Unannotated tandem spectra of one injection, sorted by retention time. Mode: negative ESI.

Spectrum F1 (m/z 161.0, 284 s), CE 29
#ProductMz,Intensity
58.8,0.138
69.0,0.058
70.8,0.066
72.7,0.283
80.8,0.067
82.8,0.110
84.9,0.132
86.8,0.064
88.8,0.342
96.8,0.258
98.8,0.090
100.8,0.376
102.8,0.079
112.9,0.267
114.8,0.191
115.8,0.104
116.7,1.000
128.9,0.050
130.8,0.992
132.7,0.638
143.0,0.276
161.0,0.267

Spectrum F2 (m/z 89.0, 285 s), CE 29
#ProductMz,Intensity
59.0,0.001
88.8,1.000

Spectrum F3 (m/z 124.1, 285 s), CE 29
#ProductMz,Intensity
59.8,0.055
61.7,0.562
79.6,0.477
80.8,0.048
90.8,0.217
92.0,0.040
94.1,0.030
96.7,0.103
104.8,0.104
105.9,0.019
106.9,0.017
123.8,1.000

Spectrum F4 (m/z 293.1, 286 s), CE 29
#ProductMz,Intensity
221.2,0.338
236.1,1.000
237.1,0.011

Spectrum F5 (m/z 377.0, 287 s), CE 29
#ProductMz,Intensity
293.2,1.000
314.9,0.474
358.8,0.069

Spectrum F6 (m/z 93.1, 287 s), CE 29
#ProductMz,Intensity
91.8,0.102
92.9,1.000

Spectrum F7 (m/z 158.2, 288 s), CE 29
#ProductMz,Intensity
112.9,0.009
128.9,0.005
139.0,0.009
158.0,1.000

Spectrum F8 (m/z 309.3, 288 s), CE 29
#ProductMz,Intensity
165.0,0.013
171.0,0.098
193.2,0.015
195.1,0.012
201.0,0.063
209.2,0.049
219.2,0.031
227.1,0.070
233.1,0.012
247.0,0.030
265.1,0.025
273.1,0.047
291.1,1.000
292.2,0.184

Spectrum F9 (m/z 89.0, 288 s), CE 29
#ProductMz,Intensity
70.9,0.001
88.7,1.000

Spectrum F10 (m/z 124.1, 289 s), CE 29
#ProductMz,Intensity
59.8,0.035
61.7,0.330
79.1,0.061
79.7,0.307
80.8,0.065
90.7,0.238
91.9,0.060
96.9,0.165
98.0,0.016
105.0,0.120
105.8,0.035
106.9,0.034
123.8,1.000

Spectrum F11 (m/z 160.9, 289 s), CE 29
#ProductMz,Intensity
58.8,0.107
72.7,0.326
80.7,0.039
82.9,0.114
84.8,0.125
86.9,0.097
88.9,0.296
96.9,0.234
99.0,0.084
100.8,0.292
112.9,0.274
114.9,0.155
115.9,0.110
116.8,0.877
125.0,0.094
128.8,0.154
130.1,0.094
130.9,1.000
132.8,0.408
142.0,0.069
143.1,0.168
161.0,0.254

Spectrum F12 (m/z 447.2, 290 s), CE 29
#ProductMz,Intensity
130.9,0.122
142.9,0.038
148.7,1.000
160.3,0.031
161.0,0.103
178.9,0.032
191.0,0.485
232.2,0.110
233.0,0.429
293.0,0.363
311.1,0.038
315.3,0.052
316.1,0.011
416.2,0.017
425.9,0.018

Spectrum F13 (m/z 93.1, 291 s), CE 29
#ProductMz,Intensity
92.0,0.120
92.9,1.000

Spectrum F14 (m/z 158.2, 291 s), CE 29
#ProductMz,Intensity
113.0,0.010
114.9,0.017
129.0,0.008
139.0,0.009
158.1,1.000

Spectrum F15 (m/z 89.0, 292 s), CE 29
#ProductMz,Intensity
70.9,0.002
88.8,1.000

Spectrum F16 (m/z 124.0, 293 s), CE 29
#ProductMz,Intensity
61.7,0.269
76.9,0.005
79.0,0.035
79.7,0.158
80.8,0.035
90.8,0.171
92.0,0.011
96.7,0.060
104.8,0.058
105.9,0.014
106.9,0.014
109.0,0.017
123.8,1.000

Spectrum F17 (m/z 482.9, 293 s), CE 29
#ProductMz,Intensity
142.8,0.102
149.0,0.031
160.9,0.126
177.1,0.018
178.4,0.196
179.1,1.000
277.1,0.027
296.1,0.013
320.7,0.026
363.1,0.024
372.3,0.016
375.1,0.028
384.0,0.018
397.3,0.014
405.2,0.028
425.3,0.015
439.6,0.014
441.5,0.017
447.3,0.118
449.3,0.013
450.1,0.019
451.3,0.017

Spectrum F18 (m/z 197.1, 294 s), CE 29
#ProductMz,Intensity
153.1,0.399
154.1,0.011
179.1,1.000
180.0,0.038
181.1,0.033

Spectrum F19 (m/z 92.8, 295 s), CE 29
#ProductMz,Intensity
60.0,0.001
92.8,1.000

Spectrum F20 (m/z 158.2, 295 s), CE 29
#ProductMz,Intensity
112.9,0.008
113.9,0.008
114.9,0.021
129.0,0.007
139.1,0.012
158.1,1.000

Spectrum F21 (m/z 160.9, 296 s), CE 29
#ProductMz,Intensity
58.8,0.130
70.7,0.074
72.8,0.257
74.8,0.039
82.8,0.197
84.7,0.145
86.7,0.063
88.8,0.316
96.8,0.265
98.9,0.083
100.7,0.388
112.8,0.354
114.8,0.130
116.7,1.000
128.7,0.089
130.9,0.740
132.8,0.492
133.9,0.037
140.9,0.037
142.1,0.044
142.9,0.209
160.8,0.313

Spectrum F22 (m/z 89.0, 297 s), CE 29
#ProductMz,Intensity
87.9,0.118
88.8,1.000

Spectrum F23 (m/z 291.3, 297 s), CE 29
#ProductMz,Intensity
96.9,0.019
98.8,0.027
100.8,0.177
112.9,0.118
124.8,0.027
128.9,0.018
142.8,0.063
158.9,0.094
160.9,1.000
245.9,0.010
247.1,0.010

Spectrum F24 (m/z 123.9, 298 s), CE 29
#ProductMz,Intensity
61.7,0.153
79.6,0.127
90.7,0.122
92.9,0.016
96.9,0.045
104.8,0.029
123.9,1.000

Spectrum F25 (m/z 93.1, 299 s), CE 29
#ProductMz,Intensity
73.0,0.005
92.9,1.000

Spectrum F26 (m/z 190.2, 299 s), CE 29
#ProductMz,Intensity
189.1,0.054
190.1,1.000

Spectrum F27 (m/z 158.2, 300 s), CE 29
#ProductMz,Intensity
113.0,0.009
114.7,0.010
139.0,0.008
158.1,1.000

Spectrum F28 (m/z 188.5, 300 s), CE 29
#ProductMz,Intensity
91.9,0.003
125.2,0.003
143.1,0.004
143.9,0.002
144.8,0.012
146.8,0.001
149.1,0.002
154.1,0.001
156.9,0.002
159.9,0.001
163.0,0.008
169.3,0.020
170.1,0.002
171.1,0.002
188.5,1.000

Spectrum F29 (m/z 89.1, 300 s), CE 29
#ProductMz,Intensity
70.9,0.003
88.8,1.000

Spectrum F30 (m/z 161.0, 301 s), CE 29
#ProductMz,Intensity
58.8,0.093
70.8,0.081
72.8,0.226
82.8,0.120
84.9,0.161
86.8,0.072
88.8,0.361
96.8,0.472
98.8,0.083
100.8,0.363
112.7,0.586
114.8,0.148
116.8,0.964
117.9,0.057
125.0,0.105
129.0,0.073
130.0,0.075
130.8,1.000
132.9,0.573
141.8,0.058
142.8,0.261
160.8,0.227

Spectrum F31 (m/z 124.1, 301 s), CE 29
#ProductMz,Intensity
59.8,0.039
61.7,0.229
78.7,0.031
79.6,0.242
80.8,0.031
90.8,0.148
96.9,0.038
104.8,0.033
107.0,0.030
123.9,1.000

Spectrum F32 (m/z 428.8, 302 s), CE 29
#ProductMz,Intensity
247.2,0.073
248.2,0.145
249.2,0.084
255.2,0.108
285.3,0.076
291.0,0.822
292.0,0.716
345.4,0.069
357.5,0.181
364.9,0.074
365.6,0.093
375.3,0.135
382.3,0.099
384.6,1.000
385.3,0.562
386.6,0.095
387.5,0.105
403.4,0.078
409.8,0.144
410.7,0.096
411.4,0.220
418.9,0.073

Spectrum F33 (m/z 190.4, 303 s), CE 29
#ProductMz,Intensity
144.7,0.011
172.8,0.028
190.1,1.000

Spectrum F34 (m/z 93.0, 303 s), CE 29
#ProductMz,Intensity
92.2,0.292
92.9,1.000

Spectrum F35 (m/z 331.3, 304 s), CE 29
#ProductMz,Intensity
313.3,1.000
314.4,0.261
331.4,0.277

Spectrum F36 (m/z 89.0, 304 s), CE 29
#ProductMz,Intensity
88.0,0.180
88.8,1.000

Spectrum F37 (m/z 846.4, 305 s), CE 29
#ProductMz,Intensity
447.5,0.013
698.7,0.072
699.7,0.386
725.5,0.973
726.6,0.142
769.5,0.135
770.5,0.016
784.6,1.000
828.6,0.017

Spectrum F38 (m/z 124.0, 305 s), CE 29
#ProductMz,Intensity
61.6,0.337
68.9,0.033
79.6,0.218
80.8,0.070
85.0,0.003
90.8,0.204
91.9,0.021
92.9,0.027
96.9,0.037
103.9,0.003
105.0,0.050
106.0,0.014
108.9,0.030
123.8,1.000

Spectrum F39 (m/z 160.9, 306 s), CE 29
#ProductMz,Intensity
58.8,0.080
70.8,0.093
72.8,0.260
82.7,0.078
84.8,0.191
86.8,0.072
88.7,0.352
96.8,0.286
98.8,0.091
100.8,0.460
102.8,0.040
112.8,0.602
114.8,0.143
115.8,0.068
116.8,0.562
124.8,0.093
129.9,0.093
130.9,1.000
132.1,0.070
132.9,0.514
142.8,0.293
160.9,0.240

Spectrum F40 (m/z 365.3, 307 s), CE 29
#ProductMz,Intensity
321.2,0.017
347.3,1.000
348.3,0.130

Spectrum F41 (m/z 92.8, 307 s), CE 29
#ProductMz,Intensity
62.0,0.002
72.9,0.003
92.8,1.000

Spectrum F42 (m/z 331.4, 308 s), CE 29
#ProductMz,Intensity
313.4,1.000
314.4,0.216
331.3,0.263

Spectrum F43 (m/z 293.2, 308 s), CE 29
#ProductMz,Intensity
171.0,0.242
185.0,0.069
186.1,0.020
195.1,0.014
197.2,0.022
231.2,0.015
235.0,0.018
236.1,0.018
249.3,0.017
275.2,1.000

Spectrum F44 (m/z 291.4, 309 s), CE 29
#ProductMz,Intensity
125.0,0.083
127.1,0.027
139.0,0.020
141.2,0.027
146.9,0.027
165.1,0.017
171.0,0.126
185.1,1.000
186.1,0.091
193.1,0.063
197.0,0.120
199.1,0.038
209.0,0.060
223.0,0.017
245.3,0.020
247.1,0.285
248.2,0.049
272.2,0.023
273.1,0.544
274.1,0.093
275.2,0.035
289.2,0.070

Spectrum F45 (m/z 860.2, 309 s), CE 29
#ProductMz,Intensity
384.5,0.020
585.7,0.017
599.5,0.021
698.0,0.063
698.9,0.149
699.7,0.271
712.2,0.019
713.0,0.063
724.0,0.019
725.6,1.000
726.7,0.139
727.8,0.015
739.8,0.027
769.4,0.105
782.3,0.019
784.5,0.983
796.7,0.091
797.4,0.025
798.4,0.032
814.6,0.021
824.8,0.016
836.5,0.015

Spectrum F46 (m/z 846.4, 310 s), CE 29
#ProductMz,Intensity
447.4,0.012
698.8,0.065
699.5,0.419
724.2,0.012
725.6,0.923
726.6,0.210
769.5,0.132
770.6,0.020
782.6,0.011
784.8,1.000

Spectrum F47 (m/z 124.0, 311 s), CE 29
#ProductMz,Intensity
61.7,0.166
79.2,0.052
79.8,0.109
80.9,0.080
90.7,0.247
95.9,0.007
97.0,0.074
105.1,0.019
107.0,0.013
107.9,0.016
110.0,0.007
123.8,1.000

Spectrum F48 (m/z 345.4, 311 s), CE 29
#ProductMz,Intensity
313.3,1.000
314.3,0.242
327.4,0.045
331.3,0.302
332.4,0.081

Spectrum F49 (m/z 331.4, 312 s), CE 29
#ProductMz,Intensity
313.4,1.000
314.3,0.191
331.2,0.244

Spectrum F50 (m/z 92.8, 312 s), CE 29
#ProductMz,Intensity
72.0,0.001
73.9,0.001
92.8,1.000

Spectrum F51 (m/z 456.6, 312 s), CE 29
#ProductMz,Intensity
206.9,0.305
243.2,0.350
288.1,0.373
294.5,0.276
326.2,0.311
326.9,0.383
341.4,1.000
383.3,0.384
393.5,0.633
394.4,0.660
395.6,0.325
397.4,0.376
411.5,0.421
412.7,0.916
413.5,0.316
417.1,0.300
421.4,0.276
423.3,0.762
424.8,0.614
436.9,0.745
437.9,0.640
439.4,0.925

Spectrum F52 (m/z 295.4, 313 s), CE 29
#ProductMz,Intensity
170.9,0.769
172.0,0.061
179.1,0.033
185.0,0.028
186.0,0.031
195.2,0.032
198.1,0.013
210.1,0.017
237.0,0.021
251.2,0.035
277.2,1.000
278.2,0.159
295.3,0.020

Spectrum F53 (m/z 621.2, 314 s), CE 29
#ProductMz,Intensity
364.6,0.011
435.3,0.013
449.2,0.021
453.4,0.015
477.2,0.048
495.3,0.019
519.1,0.059
533.3,0.032
537.0,1.000
550.5,0.013
551.1,0.166
561.1,0.096
579.2,0.179

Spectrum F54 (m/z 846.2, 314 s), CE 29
#ProductMz,Intensity
698.7,0.091
699.5,0.396
709.7,0.020
724.1,0.011
725.5,1.000
726.5,0.220
768.6,0.017
769.6,0.128
770.6,0.027
771.6,0.011
782.4,0.020
784.6,0.897
794.6,0.010

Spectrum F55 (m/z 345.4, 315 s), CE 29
#ProductMz,Intensity
313.3,1.000
314.3,0.208
327.3,0.032
331.3,0.270
332.4,0.079

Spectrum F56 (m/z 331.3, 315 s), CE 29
#ProductMz,Intensity
313.3,1.000
314.3,0.237
331.3,0.253

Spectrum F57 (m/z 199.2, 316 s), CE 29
#ProductMz,Intensity
181.1,0.014
199.2,1.000

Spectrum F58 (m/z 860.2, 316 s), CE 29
#ProductMz,Intensity
629.5,0.013
697.8,0.054
698.8,0.207
699.7,0.317
711.8,0.020
712.7,0.057
725.6,0.891
726.7,0.055
728.0,0.012
737.7,0.018
740.0,0.012
769.4,0.092
770.0,0.026
770.7,0.022
782.5,0.040
783.6,0.011
784.6,1.000
797.5,0.023
798.4,0.036
814.8,0.021
823.3,0.020
857.3,0.011

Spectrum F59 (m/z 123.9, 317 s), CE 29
#ProductMz,Intensity
61.6,0.313
79.6,0.261
90.7,0.306
94.9,0.037
123.7,1.000

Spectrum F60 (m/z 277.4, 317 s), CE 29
#ProductMz,Intensity
191.1,0.022
192.1,0.021
206.1,0.018
220.0,0.011
233.1,1.000
234.1,0.148

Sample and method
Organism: Nicotiana tabacum
Preparation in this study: Lyophilized leaf (6 mg) extracted in methanol with recovery standards on a MicroLab STAR system; split for LC and GC. LC-MS on Thermo LTQ in positive and negative ion modes.
Method: LC-MS negative ion mode, Thermo LTQ
Strain: White Burley
Material: leaf
Data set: M-CMV infected Nicotiana tabacum
Accession: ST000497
